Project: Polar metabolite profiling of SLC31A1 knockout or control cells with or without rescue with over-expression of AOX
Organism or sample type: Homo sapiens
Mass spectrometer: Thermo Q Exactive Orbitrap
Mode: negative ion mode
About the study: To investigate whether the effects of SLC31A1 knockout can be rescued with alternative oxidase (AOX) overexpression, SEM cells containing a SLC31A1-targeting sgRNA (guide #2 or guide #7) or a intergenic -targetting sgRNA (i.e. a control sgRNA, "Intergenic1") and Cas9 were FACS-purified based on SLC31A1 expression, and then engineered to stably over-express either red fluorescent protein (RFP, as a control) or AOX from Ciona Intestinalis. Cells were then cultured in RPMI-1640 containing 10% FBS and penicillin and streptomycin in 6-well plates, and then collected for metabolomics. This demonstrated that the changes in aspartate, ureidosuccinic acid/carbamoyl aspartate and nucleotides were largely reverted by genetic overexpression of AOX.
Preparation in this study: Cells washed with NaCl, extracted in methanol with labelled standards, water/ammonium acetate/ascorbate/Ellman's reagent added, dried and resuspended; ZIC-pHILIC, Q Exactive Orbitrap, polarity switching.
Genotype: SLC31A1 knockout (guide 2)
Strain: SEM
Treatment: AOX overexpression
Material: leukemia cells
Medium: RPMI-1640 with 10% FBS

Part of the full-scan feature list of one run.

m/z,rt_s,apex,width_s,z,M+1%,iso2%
564.112,586,8.0e4,9,-,-,-
233.155,586,7.8e4,7,-,-,-
135.945,586,7.5e4,6,-,-,-
436.055,586,7.2e4,12,-,-,-
289.021,586,7.1e4,3,-,-,-
229.012,587,1.2e5,10,-,-,-
439.053,587,6.8e4,9,-,-,-
275.041,587,1.4e6,24,1,14,-
71.014,587,1.3e6,12,-,-,-
78.959,587,5.0e5,18,-,-,-
228.052,587,4.5e5,14,1,17,-
217.036,587,3.8e5,19,-,-,-
129.024,587,3.3e5,15,-,-,-
128.982,587,1.3e5,6,-,-,-
144.030,587,1.2e5,34,-,-,-
329.052,587,1.1e5,19,-,-,-
598.038,587,1.0e5,10,-,-,-
164.036,587,9.0e4,21,-,-,-
248.078,587,7.8e4,15,-,-,-
174.965,587,7.4e4,7,-,-,-
165.067,587,7.2e4,9,-,-,-
640.032,588,1.6e5,13,-,-,-
147.077,589,2.1e5,10,-,-,-
191.090,589,1.7e5,13,-,-,-
189.052,589,1.4e5,34,-,-,-
94.030,589,1.3e5,6,-,-,-
152.035,589,1.2e5,24,-,-,-
365.038,589,1.1e5,15,-,-,-
166.055,589,1.1e5,22,-,-,-
322.079,589,1.1e5,19,-,-,-
377.054,589,1.0e5,10,-,-,-
190.948,589,1.0e5,15,-,-,-
154.994,589,8.9e4,24,-,-,-
362.042,589,8.6e4,30,-,-,-
397.044,589,8.3e4,18,-,-,-
371.047,589,8.1e4,9,-,-,-
422.077,589,7.5e4,7,-,-,-
465.069,589,6.8e4,24,-,-,-
609.089,590,7.8e4,14,-,-,-
346.057,590,1.2e6,13,1,12,-
130.999,590,6.8e5,19,-,-,-
365.055,590,3.3e5,11,-,-,-
423.040,590,3.3e5,18,-,-,-
441.050,590,2.8e5,15,1,18,-
481.039,590,2.1e5,9,-,-,-
405.029,590,1.9e5,22,-,-,-
466.003,590,1.4e5,12,1,11,-
89.013,590,1.4e5,18,-,-,-
153.020,590,1.4e5,47,-,-,-
658.040,590,1.1e5,13,1,19,-
230.067,590,1.1e5,18,-,-,-
294.994,590,8.6e4,16,-,-,-
319.068,590,7.6e4,6,-,-,-
513.091,590,7.0e4,25,-,-,-
290.968,591,2.6e5,12,-,-,-
381.544,591,6.9e4,13,-,-,-
71.014,592,1.5e6,7,-,-,-
245.972,592,1.4e6,12,1,8,-
88.012,592,6.1e5,24,-,-,-
323.029,592,6.0e5,11,1,15,-
134.047,592,5.9e5,21,-,-,-
425.004,592,5.8e5,13,-,-,-
73.029,592,4.9e5,21,-,-,-
853.060,592,4.1e5,12,-,-,-
429.059,592,3.5e5,13,1,17,-
340.061,592,3.0e5,10,-,-,-
217.016,592,2.6e5,19,-,-,-
78.957,592,2.4e5,15,-,-,-
461.025,592,1.9e5,12,-,-,-
207.051,592,1.9e5,31,-,-,-
447.991,592,1.9e5,15,-,-,-
172.025,592,1.8e5,27,-,-,-
156.001,592,1.5e5,6,-,-,-
158.925,592,1.3e5,7,-,-,-
161.046,592,1.3e5,7,-,-,-
140.983,592,1.3e5,31,-,-,-
423.115,592,1.1e5,22,-,-,-
465.090,592,1.1e5,12,-,-,-
448.005,592,1.1e5,12,-,-,-
635.048,592,1.0e5,21,-,-,-
496.085,592,9.4e4,6,-,-,-
505.105,592,8.9e4,9,-,-,-
231.015,592,8.8e4,12,-,-,-
241.218,592,8.7e4,6,-,-,-
251.018,592,8.4e4,7,-,-,-
364.058,592,8.3e4,12,-,-,-
636.061,592,8.3e4,12,-,-,-
113.013,592,8.3e4,7,-,-,-
350.977,592,8.0e4,6,-,-,-
578.961,592,7.5e4,16,-,-,-
299.040,592,7.2e4,16,-,-,-
319.048,592,7.1e4,6,-,-,-
390.037,593,8.5e5,14,-,-,-
347.043,593,2.1e5,7,-,-,-
515.056,593,1.0e5,12,-,-,-
443.014,593,5.3e5,12,-,-,-
177.041,593,3.5e5,12,-,-,-
208.047,593,2.2e5,19,-,-,-
294.050,593,1.9e5,15,-,-,-
174.013,593,1.4e5,36,-,-,-
157.087,593,1.4e5,18,-,-,-
187.025,593,1.3e5,10,-,-,-
454.092,593,1.3e5,50,-,-,-
599.020,593,1.3e5,6,-,-,-
318.095,593,1.1e5,6,-,-,-
281.028,593,1.0e5,16,-,-,-
266.060,593,8.0e4,12,-,-,-
269.030,593,8.0e4,10,-,-,-
601.073,593,8.0e4,7,-,-,-
428.058,595,9.9e5,15,-,-,-
112.012,595,7.8e5,25,-,-,-
302.534,595,6.7e5,13,-,-,-
152.981,595,3.8e5,27,-,-,-
129.015,595,2.9e5,16,-,-,-
147.078,595,2.1e5,10,-,-,-
191.091,595,1.8e5,9,-,-,-
129.059,595,1.6e5,19,-,-,-
343.030,595,1.2e5,16,-,-,-
617.034,595,1.2e5,13,-,-,-
533.066,595,1.1e5,9,-,-,-
331.031,595,1.1e5,16,-,-,-
134.025,595,8.3e4,7,-,-,-
87.030,595,7.3e4,9,-,-,-
520.991,596,1.3e5,12,-,-,-
444.017,596,8.7e4,13,1,38,-
147.024,596,4.1e5,7,-,-,-
87.006,596,2.2e5,12,-,-,-
118.023,596,1.3e5,9,-,-,-
541.084,596,1.0e5,10,-,-,-
213.002,596,9.9e4,9,-,-,-
512.090,596,9.0e4,15,-,-,-
291.072,596,7.9e4,12,-,-,-
183.000,596,7.8e4,7,-,-,-
233.155,596,7.3e4,4,-,-,-
257.982,597,8.3e5,3,-,-,-
396.961,597,6.9e5,3,-,-,-
259.986,597,1.5e5,6,-,-,-
387.058,597,1.1e5,35,-,-,-
231.051,598,1.5e6,9,1,10,-
361.019,598,4.3e5,8,1,18,-
320.063,598,3.9e5,33,1,17,-
559.098,598,1.7e5,14,-,-,-
313.045,598,1.6e5,12,-,-,-
84.017,598,1.6e5,21,-,-,-
613.144,598,1.5e5,10,-,-,-
454.572,598,1.3e5,3,-,-,-
249.026,598,1.3e5,21,-,-,-
135.945,598,9.3e4,13,-,-,-
168.991,599,2.0e5,9,-,-,-
147.019,599,9.6e4,12,-,-,-
317.051,599,8.1e4,12,-,-,-
185.112,599,7.3e4,6,-,-,-
440.999,600,2.8e5,12,-,-,-
400.046,600,1.0e5,13,-,-,-
417.053,601,8.0e5,13,-,-,-
421.025,601,2.4e5,14,-,-,-
129.025,601,2.1e5,13,-,-,-
377.034,601,1.6e5,3,2,25,-
283.067,601,1.4e5,18,-,-,-
755.081,601,1.4e5,13,-,-,-
439.033,601,1.0e5,7,-,-,-
128.007,601,9.2e4,42,-,-,-
315.036,601,9.0e4,19,-,-,-
198.061,601,7.3e4,13,-,-,-
424.043,602,1.2e6,15,-,-,-
406.032,602,9.3e5,13,-,-,-
171.067,602,1.1e5,29,-,-,-
242.031,602,1.1e5,4,-,-,-
582.110,602,1.1e5,11,-,-,-
132.030,602,8.5e4,7,-,-,-
129.092,602,8.5e4,12,-,-,-
634.048,603,4.0e5,13,-,-,-
656.028,603,1.3e5,17,1,20,-
600.120,603,1.0e5,9,-,-,-
201.004,604,1.0e6,19,-,-,-
549.094,604,1.2e5,16,-,-,-
247.031,604,1.1e5,14,-,-,-
418.057,604,9.5e4,10,-,-,-
284.041,604,8.8e4,15,-,-,-
342.077,605,4.3e5,25,1,27,-
118.999,605,2.7e5,14,-,-,-
163.032,605,2.0e5,14,-,-,-
598.104,605,1.8e5,10,-,-,-
150.002,605,1.5e5,35,-,-,-
310.989,605,1.0e5,11,-,-,-
223.025,605,9.9e4,13,-,-,-
162.970,605,8.2e4,11,-,-,-
164.989,605,7.8e4,24,-,-,-
127.004,607,1.4e6,14,-,-,-
399.042,607,8.9e5,15,-,-,-
437.019,607,7.9e5,9,1,13,-
408.031,607,4.9e5,15,-,-,-
335.074,607,2.5e5,15,-,-,-
438.983,607,2.5e5,8,-,-,-
479.085,607,2.3e5,24,1,19,-
456.994,607,1.4e5,12,-,-,-
233.011,607,1.3e5,11,-,-,-
593.101,607,1.2e5,18,1,33,-
125.995,607,1.1e5,11,-,-,-
204.999,607,1.0e5,6,-,-,-
202.008,607,9.3e4,14,-,-,-
143.035,607,9.1e4,11,-,-,-
74.991,607,8.8e4,12,-,-,-
452.993,607,8.6e4,11,-,-,-
571.078,607,7.9e4,15,-,-,-
107.999,607,7.7e4,11,-,-,-
147.019,607,7.0e4,6,-,-,-
228.997,608,5.3e5,17,-,-,-
263.089,608,2.0e5,15,-,-,-
244.971,608,6.8e4,9,-,-,-
302.052,608,3.3e5,28,-,-,-
251.041,608,2.4e5,25,-,-,-
197.996,608,2.0e5,6,-,-,-
189.021,608,1.6e5,18,-,-,-
172.958,608,1.1e5,27,-,-,-
197.913,608,8.4e4,23,-,-,-
325.079,608,7.5e4,12,-,-,-
458.041,608,7.3e4,17,-,-,-
478.090,608,7.1e4,18,-,-,-
246.062,608,7.0e4,12,-,-,-
455.086,609,2.4e5,11,1,10,-
365.073,609,1.8e5,18,-,-,-
399.058,610,1.5e5,16,-,-,-
189.041,610,1.2e5,8,-,-,-
189.052,610,8.2e4,11,-,-,-
166.055,610,7.7e4,8,-,-,-
555.065,610,7.7e4,14,-,-,-
257.982,611,7.1e5,3,-,-,-
347.041,611,2.7e5,14,1,14,-
262.057,611,1.3e5,14,-,-,-
294.083,611,1.3e5,24,-,-,-
259.985,611,8.6e4,9,-,-,-
142.051,611,8.3e4,6,-,-,-
124.994,611,8.1e4,17,-,-,-
169.008,611,7.4e4,9,-,-,-
98.025,613,2.8e5,172,-,-,-
276.073,613,1.0e5,28,-,-,-
287.041,613,8.4e4,18,-,-,-
114.056,613,8.3e4,17,-,-,-
258.062,613,7.4e4,5,-,-,-
124.040,613,7.4e4,24,-,-,-
485.079,613,6.9e4,14,-,-,-
337.042,614,6.9e5,15,1,16,-
431.084,614,4.1e5,23,1,20,-
407.009,614,1.7e5,21,-,-,-
232.046,614,1.4e5,11,-,-,-
102.020,614,1.1e5,18,-,-,-
449.075,614,1.0e5,12,-,-,-
164.035,614,7.0e4,8,-,-,-
411.079,615,9.9e4,20,-,-,-
366.069,615,8.9e4,32,-,-,-
103.004,616,8.4e5,17,-,-,-
146.025,616,1.6e5,48,-,-,-
385.027,617,2.5e5,14,-,-,-
257.982,617,2.5e5,3,-,-,-
205.036,617,1.1e5,24,-,-,-
364.054,617,6.9e4,5,-,-,-
198.986,619,3.1e5,24,-,-,-
135.945,619,1.2e5,39,-,-,-
229.012,619,9.7e4,14,-,-,-
129.030,619,8.7e4,8,-,-,-
198.005,619,8.0e4,15,-,-,-
129.014,619,7.7e4,6,-,-,-
159.066,619,7.2e4,14,-,-,-
410.988,620,7.4e4,9,-,-,-
377.018,620,1.5e6,16,1,13,-
127.004,620,1.5e6,23,-,-,-
128.035,620,1.3e6,8,1,6,-
407.084,620,7.0e5,33,-,-,-
394.032,620,5.9e5,12,-,-,-
362.006,620,4.7e5,6,-,-,-
376.021,620,3.9e5,9,-,-,-
369.032,620,3.4e5,16,1,18,-
111.020,620,2.2e5,96,-,-,-
459.079,620,2.1e5,18,-,-,-
387.042,620,2.1e5,11,-,-,-
187.025,620,2.1e5,21,-,-,-
86.025,620,1.9e5,18,-,-,-
350.037,620,1.7e5,12,-,-,-
349.041,620,1.5e5,3,-,-,-
463.074,620,1.5e5,18,-,-,-
321.028,620,1.4e5,19,-,-,-
105.016,620,1.3e5,9,-,-,-
527.070,620,1.1e5,18,-,-,-
355.016,620,1.1e5,13,-,-,-
304.992,620,1.0e5,9,-,-,-
365.017,620,1.0e5,11,-,-,-
152.035,620,9.8e4,20,-,-,-
329.052,620,9.7e4,14,-,-,-
509.060,620,9.3e4,20,-,-,-
218.031,620,9.3e4,6,-,-,-
380.052,620,7.9e4,14,-,-,-
307.008,620,7.7e4,12,-,-,-
100.986,620,7.0e4,8,-,-,-
322.045,622,2.4e5,9,-,-,-
194.947,622,9.0e4,9,-,-,-
433.063,622,8.6e4,21,-,-,-
382.551,622,7.6e4,8,-,-,-
154.048,622,7.4e4,14,-,-,-
138.986,622,7.1e4,8,-,-,-
408.087,623,1.2e5,27,-,-,-
261.949,623,7.6e5,18,1,10,-
319.012,623,4.6e5,11,1,16,-
333.060,623,4.2e5,11,1,11,-
333.028,623,2.2e5,9,-,-,-
389.074,623,1.6e5,17,-,-,-
421.063,623,1.3e5,27,-,-,-
154.003,623,1.3e5,8,-,-,-
350.026,623,1.2e5,12,-,-,-
288.997,623,1.1e5,8,-,-,-
271.046,623,1.1e5,14,-,-,-
305.033,623,1.0e5,9,-,-,-
396.972,623,1.0e5,11,-,-,-
367.070,623,9.3e4,18,-,-,-
198.061,623,7.7e4,15,-,-,-
133.055,623,7.4e4,6,-,-,-
140.983,623,7.0e4,6,-,-,-
259.023,625,3.3e5,14,1,4,-
231.015,625,9.0e4,12,-,-,-
185.112,625,8.6e4,21,-,-,-
441.069,625,7.9e4,29,-,-,-
176.936,625,7.3e4,11,-,-,-
275.022,625,6.9e4,6,-,-,-
461.058,626,7.8e5,13,1,18,-
295.068,626,6.6e5,17,1,13,-
88.988,626,4.6e5,39,-,-,-
273.073,626,3.1e5,11,-,-,-
348.026,626,3.0e5,13,-,-,-
259.046,626,2.8e5,12,-,-,-
279.036,626,2.3e5,23,-,-,-
257.031,626,2.0e5,13,-,-,-
213.041,626,1.6e5,15,-,-,-
243.063,626,1.3e5,11,-,-,-
375.058,626,1.1e5,19,-,-,-
318.016,626,1.1e5,11,-,-,-
279.073,626,1.1e5,17,-,-,-
241.036,626,9.2e4,30,-,-,-
263.945,626,8.2e4,11,-,-,-
221.061,626,8.1e4,5,-,-,-
97.029,626,7.0e4,6,-,-,-
365.036,628,1.4e5,12,-,-,-
465.091,628,1.1e5,15,-,-,-
356.063,628,8.9e4,11,-,-,-
349.023,628,1.2e6,13,-,-,-
128.035,628,1.1e6,9,-,-,-
303.036,628,7.8e5,15,1,14,-
537.054,628,3.1e5,9,1,22,-
125.024,628,2.8e5,21,-,-,-
345.059,628,2.3e5,11,-,-,-
116.035,628,2.1e5,91,-,-,-
507.044,628,2.0e5,5,-,-,-
539.070,628,1.6e5,9,-,-,-
239.078,628,1.6e5,11,-,-,-
361.022,628,1.5e5,16,-,-,-
161.036,628,1.4e5,30,-,-,-
521.059,628,1.3e5,11,-,-,-
233.031,628,1.3e5,19,-,-,-
159.030,628,1.2e5,35,-,-,-
199.025,628,1.2e5,27,-,-,-
481.065,628,1.1e5,17,-,-,-
365.054,628,9.8e4,13,-,-,-
139.004,628,9.7e4,21,-,-,-
368.056,628,9.1e4,20,-,-,-
127.040,628,8.9e4,27,-,-,-
536.058,628,8.8e4,9,-,-,-
437.075,628,8.8e4,11,-,-,-
276.044,628,8.4e4,14,-,-,-
225.062,628,8.1e4,5,-,-,-
521.116,629,1.8e5,14,-,-,-
347.003,629,1.3e5,6,-,-,-
161.046,629,8.8e5,14,-,-,-
579.103,629,1.8e5,12,1,38,-
125.995,629,1.0e5,20,-,-,-
426.982,629,8.1e4,11,-,-,-
114.056,629,7.3e4,8,-,-,-
395.064,629,7.1e4,12,-,-,-
463.054,629,7.0e4,13,-,-,-
392.016,631,8.8e5,12,-,-,-
275.041,631,7.0e5,14,-,-,-
106.996,631,9.5e5,91,-,-,-
168.991,631,9.2e5,12,-,-,-
135.024,631,3.9e5,6,-,-,-
249.062,631,2.1e5,11,-,-,-
381.069,631,1.8e5,36,-,-,-
326.975,631,1.5e5,20,-,-,-
152.036,631,1.0e5,6,-,-,-
215.033,631,9.2e4,6,-,-,-
157.051,631,9.1e4,6,-,-,-
319.067,631,8.4e4,6,-,-,-
599.111,631,8.4e4,20,-,-,-
124.994,631,7.4e4,11,-,-,-
237.026,631,7.2e4,7,-,-,-
88.988,632,9.9e5,6,-,-,-
135.023,632,5.9e5,20,-,-,-
71.014,632,3.5e5,8,-,-,-
134.987,632,3.0e5,6,-,-,-
197.997,632,2.0e5,18,-,-,-
222.062,632,2.0e5,11,-,-,-
149.009,632,1.8e5,15,-,-,-
324.066,632,1.4e5,29,-,-,-
